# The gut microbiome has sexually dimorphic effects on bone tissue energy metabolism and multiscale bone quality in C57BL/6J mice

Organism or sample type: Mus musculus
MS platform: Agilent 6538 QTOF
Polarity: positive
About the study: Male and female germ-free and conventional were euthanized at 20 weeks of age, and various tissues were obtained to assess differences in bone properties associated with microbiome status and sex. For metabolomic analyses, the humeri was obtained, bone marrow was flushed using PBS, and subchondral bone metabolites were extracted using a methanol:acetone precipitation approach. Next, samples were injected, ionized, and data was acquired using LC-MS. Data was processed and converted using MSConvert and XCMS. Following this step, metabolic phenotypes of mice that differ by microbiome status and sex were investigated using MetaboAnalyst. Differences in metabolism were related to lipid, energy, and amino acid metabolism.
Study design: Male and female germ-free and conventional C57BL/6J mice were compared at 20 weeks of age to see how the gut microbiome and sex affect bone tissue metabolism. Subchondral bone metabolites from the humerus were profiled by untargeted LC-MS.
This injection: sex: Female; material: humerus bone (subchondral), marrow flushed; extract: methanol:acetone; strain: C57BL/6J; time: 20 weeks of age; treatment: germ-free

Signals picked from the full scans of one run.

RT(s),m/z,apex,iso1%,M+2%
300,166.083,5.0e4,-,-
300,107.045,4.2e4,-,-
300,182.075,3.6e4,-,-
300,118.082,3.0e4,-,-
300,147.041,3.0e4,-,-
300,230.155,2.6e4,-,-
300,131.046,2.4e4,-,-
300,310.169,2.4e4,-,-
300,632.231,2.1e4,-,-
300,105.043,1.6e4,-,-
300,121.063,1.5e4,-,-
300,616.234,1.5e4,-,-
301,310.218,5.2e4,-,-
301,133.028,2.7e4,-,-
301,176.159,2.4e4,-,-
301,186.109,2.1e4,-,-
301,114.088,1.9e4,-,-
301,338.209,1.2e4,-,-
302,172.130,3.4e5,9,-
302,148.038,7.7e4,-,-
302,473.140,6.0e4,22,-
302,354.244,5.8e4,-,-
302,354.204,4.3e4,-,-
302,148.055,3.8e4,-,-
302,356.223,1.8e4,-,-
302,489.113,1.7e4,-,-
302,129.098,1.6e4,-,-
302,154.120,1.0e4,-,-
304,451.160,5.2e4,-,-
304,398.270,2.9e4,-,-
304,540.207,2.3e4,-,-
304,158.114,2.2e4,-,-
304,495.123,1.2e4,-,-
304,511.098,1.0e4,-,-
305,100.109,1.0e5,8,-
305,192.155,4.4e4,13,-
305,229.976,1.8e4,-,-
305,169.983,1.6e4,-,-
307,192.020,4.3e4,-,-
307,598.212,4.1e4,28,-
307,214.003,3.9e4,-,-
307,174.143,3.4e4,-,-
308,365.293,8.7e4,19,-
308,102.053,8.5e4,-,-
308,130.048,4.6e4,-,-
308,428.227,3.1e4,44,-
308,833.464,2.2e4,40,-
308,436.209,1.8e4,-,-
308,485.351,1.8e4,41,-
308,157.166,1.5e4,-,-
308,210.154,1.4e4,-,-
308,317.153,1.4e4,-,-
308,152.115,1.3e4,-,-
308,849.434,1.3e4,44,-
308,405.017,1.3e4,-,-
308,442.295,1.2e4,-,-
308,188.069,1.2e4,-,-
308,420.989,1.0e4,-,-
308,307.254,1.0e4,-,-
312,130.084,2.2e4,-,-
312,570.214,1.9e4,28,-
312,120.063,1.4e4,-,-
312,288.197,1.1e4,-,-
313,836.530,3.4e4,55,24
313,164.024,2.1e4,-,-
313,179.997,1.0e4,-,-
315,122.068,7.6e4,10,-
315,357.209,6.4e4,21,-
315,144.045,2.3e4,-,-
316,137.106,1.0e4,-,-
317,812.533,1.1e4,53,41
319,124.082,1.2e6,8,-
319,150.012,1.5e4,-,-
320,138.097,8.4e4,-,-
322,116.069,2.8e5,7,-
322,160.031,3.1e4,-,-
322,381.243,1.6e4,21,-
323,450.237,5.2e4,40,-
323,138.052,3.6e4,-,-
323,365.273,2.0e4,22,-
323,877.485,1.8e4,49,-
324,288.221,1.1e4,-,-
326,207.010,2.2e4,-,-
326,132.099,1.5e4,-,-
327,194.112,1.2e5,13,-
330,133.928,1.9e4,-,-
331,135.923,1.2e4,-,-
334,130.048,1.0e5,7,-
334,191.038,6.3e4,9,-
334,464.308,1.0e4,-,-
334,169.055,1.0e4,-,-
335,158.114,1.1e5,10,-
335,297.176,2.3e4,-,-
335,177.019,1.3e4,-,-
335,180.095,1.1e4,-,-
336,526.282,1.8e5,31,11
336,548.264,2.9e4,-,-
336,438.289,2.3e4,25,-
336,385.267,2.2e4,29,-
338,144.099,1.5e5,8,-
338,472.247,3.6e4,48,-
338,283.160,3.3e4,14,-
338,502.284,2.8e4,29,-
338,166.079,1.7e4,-,-
338,921.512,1.2e4,48,-
342,480.300,2.1e4,29,-
342,478.282,1.4e4,-,-
343,140.066,1.7e5,7,-
343,257.141,1.5e5,12,-
343,482.314,5.4e4,25,-
343,156.039,4.3e4,-,-
343,504.297,1.1e4,-,-
345,118.082,1.5e6,5,1
346,454.283,2.6e4,25,-
349,627.526,1.7e4,45,-
350,909.534,1.6e4,56,-
351,494.264,3.6e4,48,-
353,878.557,3.0e4,60,-
356,854.559,3.1e4,59,-
356,495.123,1.7e4,-,-
357,473.140,7.3e4,21,-
357,192.097,2.6e4,-,-
358,834.589,3.0e5,50,20
358,832.571,1.4e5,46,-
358,451.160,1.0e5,-,-
358,856.573,4.0e4,54,29
358,790.566,3.0e4,54,-
358,506.353,1.1e4,-,-
360,830.555,2.0e5,47,-
360,852.538,2.5e4,49,-
360,452.158,2.0e4,-,-
360,496.215,1.5e4,-,-
360,820.573,1.3e4,50,-
360,124.163,1.1e4,-,-
360,818.591,1.0e4,-,-
361,806.556,1.4e6,49,21
361,828.542,1.7e5,50,-
361,810.591,1.2e5,47,18
361,804.542,9.8e4,47,-
361,844.515,2.1e4,60,-
361,430.742,1.7e4,-,-
361,806.912,1.1e4,-,-
361,886.502,1.1e4,-,-
361,383.161,1.1e4,-,-
362,782.559,3.8e5,46,-
362,478.320,4.5e4,28,-
362,792.582,2.6e4,45,102
362,796.611,1.1e4,-,-
364,768.583,2.8e4,56,62
364,778.526,2.2e4,-,-
365,786.592,1.4e5,44,-
365,784.574,1.2e5,40,-
365,516.277,4.5e4,56,-
365,159.073,3.3e4,-,-
365,113.068,3.1e4,-,-
366,788.602,5.7e4,42,-
366,772.609,1.3e4,-,-
366,822.556,1.1e4,-,-
368,760.572,4.6e5,44,12
368,758.560,3.4e5,44,-
368,780.546,5.5e4,49,-
368,756.540,3.4e4,44,-
368,407.751,1.2e4,-,-
369,732.542,8.5e4,41,-
369,746.596,5.5e4,44,-
369,744.582,3.5e4,-,-
369,754.523,1.5e4,53,-
369,730.529,1.2e4,-,-
371,734.557,7.2e4,42,-
372,706.524,2.6e4,40,-
372,720.580,1.1e4,-,-
373,220.064,1.9e4,-,-
375,174.143,2.4e4,-,-
379,538.285,3.7e4,20,-
379,538.794,2.1e4,37,-
379,254.144,1.2e4,-,-
383,133.928,1.8e4,-,-
384,245.182,1.0e4,-,-
391,560.300,3.2e4,53,-
394,210.013,1.4e4,-,-
394,102.053,1.4e4,-,-
394,149.025,1.1e4,-,-
395,813.673,2.4e4,51,-
395,811.661,1.5e4,60,-
398,100.953,4.1e4,-,-
401,366.137,2.0e4,22,-
401,126.961,1.1e4,-,-
402,703.569,3.7e4,49,-
403,725.546,1.1e4,47,-
403,380.117,1.0e4,-,-
405,131.927,2.8e4,-,-
405,582.311,2.4e4,51,-
405,308.096,2.1e4,-,-
405,203.145,1.7e4,13,-
406,124.963,2.2e4,-,-
406,118.907,1.1e4,-,-
409,276.094,1.0e4,-,-
411,570.346,5.7e4,24,11
413,480.338,1.4e4,-,-
414,311.628,1.4e4,44,-
416,568.330,5.6e5,33,-
416,590.311,2.0e5,35,11
416,606.286,2.4e4,36,-
416,303.643,2.3e4,-,-
416,184.070,2.3e4,-,-
416,240.095,1.9e4,-,-
416,1157.641,1.1e4,60,35
417,524.361,2.2e5,28,6
417,544.330,1.2e5,31,-
417,546.344,8.6e4,26,-
417,566.317,3.3e4,36,-
417,604.326,1.8e4,56,-
418,522.348,1.2e5,32,-
418,281.658,1.3e4,-,-
421,520.331,1.2e5,27,-
421,542.311,4.0e4,29,-
421,312.021,3.6e4,-,-
421,175.113,2.5e4,-,-
422,496.331,6.3e5,25,5
422,518.318,2.2e5,28,-
422,104.104,1.2e5,5,-
422,267.642,5.3e4,25,-
422,534.291,2.1e4,39,-
422,1013.641,1.3e4,-,-
422,148.529,1.1e4,-,-
424,494.319,2.6e4,-,-
426,508.366,4.2e4,26,-
426,530.351,1.2e4,-,-
426,510.383,1.1e4,-,-
428,220.100,2.8e4,13,-
428,468.303,1.2e4,-,-
429,626.342,1.0e4,64,-
430,482.353,6.4e4,27,-
430,504.336,2.1e4,24,-
432,102.123,1.1e4,-,-
448,188.914,1.2e4,-,-
450,130.084,1.7e4,-,-
450,170.087,1.6e4,-,-
451,110.067,1.3e5,-,-
451,156.074,2.5e4,-,-
452,241.125,3.3e4,-,-
454,109.073,3.3e4,-,-
458,111.073,1.1e4,-,-
475,124.082,3.3e5,-,-
480,238.992,2.3e4,-,-
482,120.933,1.4e4,-,-
489,122.961,8.3e4,8,-
490,113.961,1.2e4,-,-
505,109.940,8.8e4,-,-
512,136.927,1.4e4,-,-
526,124.086,2.9e5,-,-
554,280.084,2.7e4,-,-
556,104.104,1.2e5,5,-
556,258.107,4.2e4,12,-
556,118.919,1.5e4,-,-
557,124.086,2.6e5,-,-
571,124.082,2.5e5,-,-
599,138.097,1.8e4,-,-
629,101.948,5.0e4,-,-
737,124.086,1.4e5,-,-
747,124.086,1.4e5,-,-
809,124.082,1.1e5,-,-
813,124.086,1.1e5,-,-
834,124.082,1.0e5,-,-
873,124.086,8.5e4,-,-
971,124.086,6.3e4,-,-
1038,124.082,4.3e4,-,-
1050,124.086,3.8e4,-,-
1054,106.001,6.8e4,-,-
1076,113.006,1.0e4,-,-
1080,124.082,3.0e4,-,-
1113,124.082,2.4e4,-,-
1116,104.005,3.0e4,-,-
1116,131.999,2.1e4,-,-
1127,122.961,9.7e4,-,-
1127,112.954,1.3e4,-,-
1142,124.086,2.1e4,-,-
1143,109.940,1.1e5,-,-
1148,124.082,1.9e4,-,-
1150,113.961,1.5e4,-,-
1167,124.082,1.7e4,-,-
1182,124.082,1.8e4,-,-
1206,124.086,1.8e4,-,-
1222,124.082,1.7e4,-,-
1238,124.086,1.7e4,-,-
1272,124.086,1.8e4,-,-
1323,107.965,5.0e4,-,-
1331,124.082,1.8e6,8,-
1331,147.087,1.1e4,-,-
1332,138.097,2.0e5,-,-
1334,152.115,2.7e4,12,-
1334,217.103,1.1e4,14,-
1335,166.128,2.0e4,15,-
1335,139.104,1.8e4,-,-
1351,243.936,1.3e4,-,-
1355,284.326,1.3e4,23,-
1358,137.106,1.7e4,-,-
1361,200.950,1.2e4,-,-
1364,216.918,2.3e4,-,-
1364,104.104,1.2e4,-,-
1364,200.945,1.1e4,-,-
1365,217.103,1.1e4,-,-
1385,200.945,1.1e4,-,-
1402,702.850,1.0e4,-,-
1407,362.924,1.6e4,-,-
1413,702.859,1.1e4,-,-
1421,362.924,1.5e4,-,-
1430,137.110,1.3e4,-,-
1430,362.917,1.2e4,-,-
1463,138.097,2.0e4,-,-
1473,138.101,1.9e4,-,-
1486,138.101,1.5e4,-,-
